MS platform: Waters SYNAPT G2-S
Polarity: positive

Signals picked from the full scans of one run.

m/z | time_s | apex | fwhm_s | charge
199.177 | 510 | 3.2e2 | 57 | -
95.968 | 519 | 2.4e2 | 17 | -
219.053 | 521 | 2.9e2 | 13 | -
177.123 | 523 | 4.9e2 | 34 | -
284.294 | 523 | 3.2e2 | 24 | -
235.044 | 525 | 6.0e2 | 25 | -
151.052 | 525 | 5.5e2 | 28 | -
155.065 | 525 | 3.6e2 | 18 | -
191.100 | 525 | 3.6e2 | 25 | -
194.113 | 527 | 6.8e2 | 37 | -
367.271 | 527 | 6.2e2 | 11 | -
327.177 | 527 | 5.0e2 | 34 | -
195.908 | 527 | 4.7e2 | 15 | -
161.072 | 527 | 4.3e2 | 20 | -
223.128 | 527 | 3.3e2 | 32 | -
271.151 | 527 | 3.2e2 | 15 | -
131.944 | 527 | 2.2e2 | 23 | -
156.037 | 527 | 2.1e2 | 18 | -
329.159 | 530 | 5.3e2 | 18 | -
133.058 | 530 | 5.0e2 | 11 | -
90.500 | 530 | 4.2e2 | 15 | -
182.186 | 530 | 3.3e2 | 24 | -
111.962 | 530 | 3.2e2 | 63 | -
170.092 | 530 | 3.1e2 | 24 | -
200.142 | 532 | 5.4e2 | 48 | -
179.102 | 532 | 3.2e2 | 29 | -
199.143 | 532 | 2.8e2 | 20 | -
223.091 | 534 | 2.6e2 | 21 | -
149.018 | 534 | 2.6e2 | 25 | -
235.131 | 534 | 2.4e2 | 15 | -
143.953 | 536 | 5.1e2 | 24 | -
252.021 | 536 | 4.5e2 | 10 | -
179.062 | 536 | 3.9e2 | 26 | -
127.027 | 536 | 3.9e2 | 14 | -
269.099 | 536 | 3.6e2 | 22 | -
114.085 | 536 | 2.7e2 | 23 | -
174.123 | 536 | 2.3e2 | 28 | -
167.101 | 536 | 2.0e2 | 29 | -
249.109 | 536 | 1.9e2 | 11 | -
281.051 | 537 | 5.4e2 | 47 | -
118.025 | 537 | 5.3e2 | 17 | -
157.078 | 537 | 5.1e2 | 26 | -
201.109 | 537 | 4.4e2 | 18 | -
126.965 | 537 | 4.1e2 | 23 | -
124.081 | 537 | 4.1e2 | 21 | -
206.187 | 537 | 2.9e2 | 24 | -
127.973 | 537 | 2.7e2 | 31 | -
235.167 | 537 | 1.9e2 | 23 | -
91.014 | 539 | 6.4e2 | 11 | -
174.008 | 539 | 6.0e2 | 5 | -
230.886 | 539 | 4.6e2 | 22 | -
91.047 | 539 | 3.7e2 | 34 | -
383.153 | 539 | 2.7e2 | 20 | -
114.965 | 539 | 2.4e2 | 20 | -
239.125 | 539 | 2.2e2 | 16 | -
213.144 | 541 | 3.7e2 | 16 | -
89.933 | 541 | 3.2e2 | 34 | -
87.998 | 541 | 3.2e2 | 17 | -
185.111 | 541 | 3.1e2 | 26 | -
140.062 | 541 | 3.1e2 | 18 | -
232.888 | 541 | 2.7e2 | 37 | -
109.095 | 541 | 2.3e2 | 20 | -
118.080 | 541 | 2.0e2 | 25 | -
471.229 | 544 | 4.0e2 | 7 | -
179.058 | 544 | 3.6e2 | 22 | -
352.211 | 545 | 5.9e2 | 7 | -
130.961 | 545 | 5.0e2 | 23 | -
314.236 | 545 | 4.8e2 | 4 | -
82.007 | 545 | 2.4e2 | 13 | -
117.953 | 545 | 2.0e2 | 14 | -
115.957 | 547 | 6.6e2 | 22 | -
308.212 | 547 | 5.0e2 | 15 | -
174.144 | 547 | 3.6e2 | 9 | -
138.967 | 547 | 3.6e2 | 78 | -
112.949 | 547 | 2.8e2 | 32 | -
277.142 | 547 | 2.5e2 | 14 | -
309.209 | 547 | 2.2e2 | 17 | -
284.238 | 548 | 5.5e2 | 67 | -
189.087 | 548 | 3.7e2 | 9 | -
156.037 | 549 | 4.4e2 | 11 | -
269.135 | 549 | 3.7e2 | 14 | -
291.159 | 549 | 3.7e2 | 11 | -
227.125 | 549 | 3.2e2 | 31 | -
122.959 | 549 | 3.2e2 | 17 | -
105.063 | 549 | 3.1e2 | 35 | -
219.051 | 551 | 4.5e2 | 5 | -
114.960 | 551 | 3.3e2 | 9 | -
165.986 | 551 | 3.2e2 | 7 | -
144.133 | 551 | 2.9e2 | 5 | -
135.111 | 551 | 2.5e2 | 33 | -
116.969 | 552 | 4.0e2 | 37 | -
413.273 | 552 | 3.7e2 | 12 | -
315.237 | 552 | 2.8e2 | 8 | -
193.118 | 552 | 2.5e2 | 20 | -
140.985 | 552 | 2.5e2 | 12 | -
102.947 | 552 | 2.4e2 | 6 | -
170.992 | 553 | 6.1e2 | 5 | -
146.975 | 553 | 5.6e2 | 6 | -
142.960 | 553 | 5.2e2 | 12 | -
163.034 | 553 | 4.9e2 | 6 | -
99.506 | 553 | 3.9e2 | 8 | -
172.973 | 553 | 3.7e2 | 5 | -
261.185 | 553 | 2.9e2 | 11 | -
175.070 | 553 | 2.5e2 | 17 | -
461.179 | 560 | 5.2e2 | 11 | -
95.079 | 560 | 4.8e2 | 14 | -
318.234 | 560 | 3.6e2 | 11 | -
177.124 | 564 | 4.5e2 | 9 | -
356.206 | 564 | 4.1e2 | 26 | -
214.915 | 566 | 5.3e2 | 26 | -
122.958 | 566 | 3.2e2 | 9 | -
112.961 | 571 | 3.5e2 | 20 | -
105.998 | 571 | 2.4e2 | 33 | -
101.054 | 571 | 1.7e2 | 11 | -
191.139 | 573 | 6.7e2 | 39 | -
118.058 | 573 | 6.0e2 | 20 | -
416.345 | 573 | 4.6e2 | 21 | -
233.075 | 573 | 4.4e2 | 15 | -
125.980 | 573 | 4.4e2 | 20 | -
174.144 | 573 | 3.5e2 | 10 | -
265.142 | 573 | 2.9e2 | 11 | -
115.972 | 573 | 2.8e2 | 26 | -
219.130 | 573 | 2.2e2 | 13 | -
193.119 | 573 | 1.7e2 | 24 | -
233.112 | 575 | 4.8e2 | 13 | -
319.262 | 575 | 4.3e2 | 13 | -
195.136 | 575 | 4.0e2 | 20 | -
165.986 | 575 | 3.3e2 | 20 | -
149.054 | 575 | 2.2e2 | 31 | -
114.957 | 575 | 2.0e2 | 26 | -
371.210 | 577 | 6.5e2 | 9 | -
355.213 | 577 | 5.5e2 | 32 | -
135.074 | 577 | 4.7e2 | 11 | -
213.108 | 577 | 4.4e2 | 29 | -
512.429 | 577 | 4.1e2 | 18 | -
230.891 | 577 | 3.7e2 | 13 | -
133.058 | 577 | 3.6e2 | 22 | -
301.078 | 577 | 3.4e2 | 28 | -
92.960 | 577 | 2.0e2 | 33 | -
153.085 | 577 | 1.9e2 | 15 | -
143.953 | 579 | 4.5e2 | 19 | -
157.078 | 579 | 4.3e2 | 31 | -
191.102 | 579 | 3.2e2 | 29 | -
209.113 | 579 | 2.9e2 | 11 | -
144.075 | 579 | 2.3e2 | 24 | -
151.105 | 579 | 2.0e2 | 24 | -
149.018 | 582 | 5.4e2 | 9 | -
119.079 | 582 | 4.4e2 | 28 | -
156.037 | 582 | 3.5e2 | 28 | -
105.063 | 582 | 3.2e2 | 24 | -
313.908 | 582 | 2.9e2 | 37 | -
145.030 | 582 | 2.8e2 | 24 | -
140.956 | 582 | 2.7e2 | 19 | -
308.210 | 584 | 6.6e2 | 26 | -
268.187 | 584 | 5.2e2 | 10 | -
175.143 | 584 | 4.8e2 | 15 | -
380.243 | 584 | 4.3e2 | 10 | -
211.166 | 584 | 3.9e2 | 9 | -
293.174 | 584 | 3.8e2 | 22 | -
257.136 | 584 | 3.4e2 | 24 | -
265.139 | 584 | 3.2e2 | 13 | -
219.052 | 584 | 3.1e2 | 22 | -
249.145 | 584 | 3.0e2 | 24 | -
158.091 | 584 | 2.9e2 | 26 | -
339.180 | 584 | 2.9e2 | 13 | -
116.969 | 584 | 2.7e2 | 31 | -
147.111 | 584 | 2.5e2 | 22 | -
87.997 | 586 | 4.7e2 | 15 | -
102.948 | 586 | 3.6e2 | 33 | -
232.889 | 586 | 3.5e2 | 26 | -
140.989 | 586 | 3.4e2 | 31 | -
331.214 | 586 | 3.1e2 | 20 | -
201.109 | 586 | 2.9e2 | 29 | -
101.958 | 586 | 2.6e2 | 24 | -
315.179 | 586 | 2.6e2 | 15 | -
135.111 | 586 | 2.3e2 | 22 | -
163.143 | 586 | 2.3e2 | 13 | -
111.038 | 586 | 2.3e2 | 18 | -
413.273 | 586 | 2.1e2 | 20 | -
248.861 | 586 | 2.0e2 | 19 | -
142.960 | 588 | 4.2e2 | 20 | -
133.095 | 588 | 4.0e2 | 8 | -
179.059 | 588 | 3.9e2 | 21 | -
127.973 | 588 | 3.5e2 | 33 | -
219.173 | 588 | 2.9e2 | 31 | -
413.145 | 588 | 2.7e2 | 18 | -
163.035 | 588 | 2.6e2 | 22 | -
183.108 | 588 | 2.5e2 | 26 | -
297.131 | 588 | 2.0e2 | 16 | -
149.127 | 588 | 1.7e2 | 20 | -
170.091 | 590 | 4.3e2 | 22 | -
237.146 | 590 | 4.1e2 | 18 | -
172.130 | 590 | 4.1e2 | 31 | -
234.220 | 590 | 3.5e2 | 9 | -
191.937 | 590 | 3.3e2 | 31 | -
138.967 | 590 | 3.2e2 | 29 | -
199.145 | 590 | 2.3e2 | 22 | -
143.975 | 590 | 2.3e2 | 13 | -
235.167 | 590 | 2.2e2 | 24 | -
209.151 | 592 | 4.9e2 | 11 | -
556.457 | 592 | 4.6e2 | 20 | -
182.186 | 592 | 4.5e2 | 33 | -
109.963 | 592 | 3.5e2 | 26 | -
251.124 | 592 | 2.5e2 | 29 | -
230.143 | 592 | 2.2e2 | 22 | -
251.197 | 592 | 1.8e2 | 18 | -
241.882 | 595 | 4.4e2 | 26 | -
117.953 | 595 | 3.4e2 | 37 | -
309.193 | 599 | 3.9e2 | 13 | -
109.094 | 601 | 5.4e2 | 19 | -
230.246 | 603 | 6.5e2 | 11 | -
219.135 | 609 | 5.5e2 | 20 | -
116.968 | 609 | 4.6e2 | 29 | -
315.157 | 611 | 6.7e2 | 9 | -
143.954 | 611 | 4.9e2 | 46 | -
179.060 | 611 | 4.7e2 | 20 | -
105.063 | 611 | 3.6e2 | 29 | -
133.968 | 611 | 3.5e2 | 14 | -
92.959 | 611 | 2.6e2 | 27 | -
612.267 | 611 | 2.1e2 | 14 | -
94.959 | 611 | 2.0e2 | 11 | -
194.113 | 612 | 5.9e2 | 7 | -
437.271 | 612 | 5.6e2 | 12 | -
233.077 | 612 | 3.9e2 | 27 | -
275.161 | 612 | 3.5e2 | 12 | -
263.163 | 612 | 3.1e2 | 27 | -
313.905 | 612 | 3.0e2 | 20 | -
227.124 | 612 | 2.9e2 | 20 | -
137.090 | 612 | 2.4e2 | 27 | -
141.930 | 612 | 2.2e2 | 14 | -
179.137 | 612 | 2.1e2 | 18 | -
133.057 | 614 | 4.8e2 | 14 | -
453.247 | 614 | 3.9e2 | 11 | -
179.102 | 614 | 3.6e2 | 21 | -
135.111 | 614 | 3.0e2 | 27 | -
175.143 | 614 | 2.6e2 | 12 | -
81.063 | 614 | 2.5e2 | 21 | -
217.119 | 614 | 1.9e2 | 18 | -
125.957 | 614 | 1.8e2 | 20 | -
327.201 | 614 | 1.8e2 | 11 | -
250.177 | 616 | 6.1e2 | 23 | -
87.998 | 616 | 5.0e2 | 18 | -
112.961 | 616 | 3.4e2 | 29 | -
413.274 | 616 | 3.2e2 | 27 | -
374.198 | 616 | 2.9e2 | 12 | -
191.938 | 616 | 1.9e2 | 18 | -
243.082 | 618 | 5.1e2 | 15 | -
213.142 | 618 | 4.8e2 | 14 | -
213.107 | 618 | 3.2e2 | 29 | -
271.263 | 618 | 3.1e2 | 16 | -
145.096 | 618 | 2.9e2 | 40 | -
163.071 | 618 | 2.8e2 | 30 | -
297.219 | 618 | 2.0e2 | 12 | -
281.100 | 621 | 6.1e2 | 23 | -
295.193 | 621 | 5.6e2 | 18 | -
235.169 | 621 | 4.6e2 | 29 | -
221.150 | 621 | 3.9e2 | 27 | -
352.197 | 621 | 2.6e2 | 20 | -
293.213 | 621 | 1.9e2 | 18 | -
297.169 | 621 | 1.8e2 | 18 | -
209.114 | 621 | 1.4e2 | 23 | -
236.165 | 623 | 5.5e2 | 21 | -
157.079 | 623 | 5.0e2 | 27 | -
170.092 | 623 | 3.8e2 | 14 | -
234.883 | 623 | 3.4e2 | 18 | -
173.126 | 623 | 2.3e2 | 19 | -
95.967 | 623 | 1.6e2 | 23 | -
200.141 | 625 | 6.5e2 | 27 | -
124.081 | 625 | 5.5e2 | 29 | -
167.982 | 625 | 3.2e2 | 16 | -
158.091 | 625 | 3.0e2 | 25 | -
195.135 | 625 | 2.9e2 | 18 | -
199.146 | 625 | 2.8e2 | 18 | -
257.133 | 625 | 2.7e2 | 27 | -
131.080 | 625 | 2.5e2 | 27 | -
183.169 | 625 | 2.2e2 | 16 | -
365.209 | 627 | 6.0e2 | 29 | -
419.181 | 627 | 5.9e2 | 11 | -
230.888 | 627 | 5.3e2 | 27 | -
635.197 | 627 | 5.0e2 | 7 | -
101.958 | 627 | 3.5e2 | 19 | -
323.186 | 627 | 3.5e2 | 23 | -
414.145 | 627 | 2.8e2 | 23 | -
156.036 | 627 | 2.8e2 | 25 | -
189.159 | 627 | 2.2e2 | 29 | -
235.165 | 629 | 4.3e2 | 21 | -
251.161 | 629 | 3.2e2 | 23 | -
177.123 | 629 | 2.9e2 | 25 | -
218.153 | 630 | 5.4e2 | 18 | -
100.503 | 630 | 4.6e2 | 68 | -
339.348 | 630 | 4.4e2 | 11 | -
97.984 | 630 | 3.5e2 | 29 | -
223.166 | 630 | 2.9e2 | 25 | -
359.168 | 630 | 1.7e2 | 14 | -
109.963 | 633 | 6.3e2 | 7 | -
216.125 | 633 | 4.0e2 | 14 | -
174.144 | 633 | 3.1e2 | 29 | -
510.205 | 641 | 3.7e2 | 13 | -
344.319 | 645 | 6.3e2 | 15 | -
95.079 | 645 | 5.3e2 | 19 | -
265.175 | 647 | 3.5e2 | 15 | -
177.159 | 647 | 2.6e2 | 9 | -
327.230 | 647 | 2.4e2 | 13 | -
109.963 | 647 | 2.3e2 | 23 | -
207.171 | 649 | 4.1e2 | 21 | -
257.099 | 649 | 3.7e2 | 15 | -
248.861 | 649 | 3.6e2 | 11 | -
163.144 | 649 | 3.1e2 | 19 | -
179.104 | 649 | 3.0e2 | 21 | -
197.150 | 649 | 3.0e2 | 7 | -
265.179 | 649 | 2.9e2 | 29 | -
353.196 | 649 | 2.8e2 | 11 | -
189.160 | 649 | 2.7e2 | 39 | -
434.312 | 650 | 6.6e2 | 11 | -
372.289 | 650 | 4.4e2 | 19 | -
301.076 | 650 | 4.1e2 | 13 | -
107.079 | 650 | 3.6e2 | 23 | -
173.149 | 650 | 3.4e2 | 11 | -
373.135 | 650 | 3.0e2 | 13 | -
99.954 | 650 | 3.0e2 | 26 | -
126.954 | 652 | 5.2e2 | 26 | -
195.117 | 652 | 4.4e2 | 19 | -
232.888 | 652 | 4.0e2 | 26 | -
476.179 | 652 | 2.8e2 | 19 | -
345.206 | 652 | 2.6e2 | 11 | -
151.106 | 652 | 1.9e2 | 17 | -
149.127 | 654 | 6.3e2 | 11 | -
163.033 | 654 | 5.7e2 | 13 | -
153.122 | 654 | 4.4e2 | 21 | -
121.095 | 654 | 3.8e2 | 17 | -
327.198 | 654 | 3.4e2 | 23 | -
311.186 | 654 | 3.3e2 | 21 | -
146.975 | 654 | 3.3e2 | 126 | -
172.128 | 654 | 3.0e2 | 19 | -
92.960 | 654 | 2.9e2 | 17 | -
279.158 | 654 | 2.8e2 | 23 | -
489.219 | 654 | 2.6e2 | 13 | -
260.185 | 658 | 6.8e2 | 35 | -
191.137 | 658 | 6.3e2 | 15 | -
194.113 | 658 | 5.7e2 | 92 | -
365.211 | 658 | 5.7e2 | 11 | -
253.215 | 658 | 5.1e2 | 11 | -
125.980 | 658 | 4.1e2 | 41 | -
282.280 | 658 | 3.1e2 | 11 | -
507.218 | 658 | 2.9e2 | 13 | -
135.075 | 658 | 2.3e2 | 17 | -
381.266 | 660 | 4.6e2 | 10 | -
460.205 | 660 | 4.5e2 | 13 | -
250.176 | 660 | 4.5e2 | 24 | -
91.047 | 660 | 3.2e2 | 24 | -
133.080 | 660 | 2.9e2 | 15 | -
77.032 | 660 | 2.8e2 | 21 | -
441.305 | 660 | 2.2e2 | 24 | -
122.958 | 662 | 5.5e2 | 72 | -
453.178 | 662 | 5.1e2 | 13 | -
91.498 | 662 | 3.4e2 | 17 | -
230.887 | 662 | 3.3e2 | 13 | -
183.110 | 662 | 3.1e2 | 21 | -
199.146 | 662 | 2.6e2 | 24 | -
195.097 | 662 | 2.1e2 | 19 | -
323.223 | 662 | 1.9e2 | 15 | -
162.097 | 662 | 1.7e2 | 17 | -
365.196 | 664 | 6.5e2 | 9 | -
140.989 | 664 | 6.4e2 | 24 | -
245.879 | 664 | 4.7e2 | 26 | -
289.180 | 664 | 3.6e2 | 17 | -
413.275 | 664 | 3.4e2 | 24 | -
395.173 | 664 | 3.1e2 | 21 | -
453.187 | 664 | 3.1e2 | 19 | -
112.961 | 664 | 2.8e2 | 21 | -
105.064 | 666 | 4.3e2 | 9 | -
185.112 | 666 | 2.9e2 | 15 | -
173.128 | 666 | 2.8e2 | 15 | -
769.339 | 666 | 2.5e2 | 19 | -
319.229 | 666 | 2.4e2 | 25 | -
236.165 | 668 | 5.5e2 | 37 | -
436.357 | 668 | 4.1e2 | 23 | -
113.053 | 668 | 4.1e2 | 42 | -
398.170 | 668 | 3.9e2 | 26 | -
281.101 | 668 | 3.5e2 | 15 | -
279.194 | 668 | 3.2e2 | 26 | -
223.110 | 668 | 3.1e2 | 26 | -
145.096 | 668 | 2.9e2 | 25 | -
199.177 | 668 | 2.8e2 | 21 | -
184.881 | 671 | 5.0e2 | 51 | -
218.150 | 671 | 3.3e2 | 24 | -
142.980 | 671 | 3.0e2 | 30 | -
98.978 | 673 | 5.5e2 | 9 | -
436.351 | 673 | 4.6e2 | 32 | -
400.862 | 677 | 6.2e2 | 13 | -
101.952 | 677 | 2.2e2 | 13 | -
213.886 | 679 | 5.8e2 | 82 | -
295.226 | 679 | 4.6e2 | 27 | -
841.337 | 681 | 4.9e2 | 13 | -
165.159 | 681 | 3.8e2 | 44 | -
265.251 | 681 | 2.7e2 | 21 | -
227.199 | 684 | 5.9e2 | 17 | -
350.258 | 684 | 4.6e2 | 96 | -
219.172 | 684 | 2.4e2 | 9 | -
333.208 | 684 | 2.0e2 | 23 | -
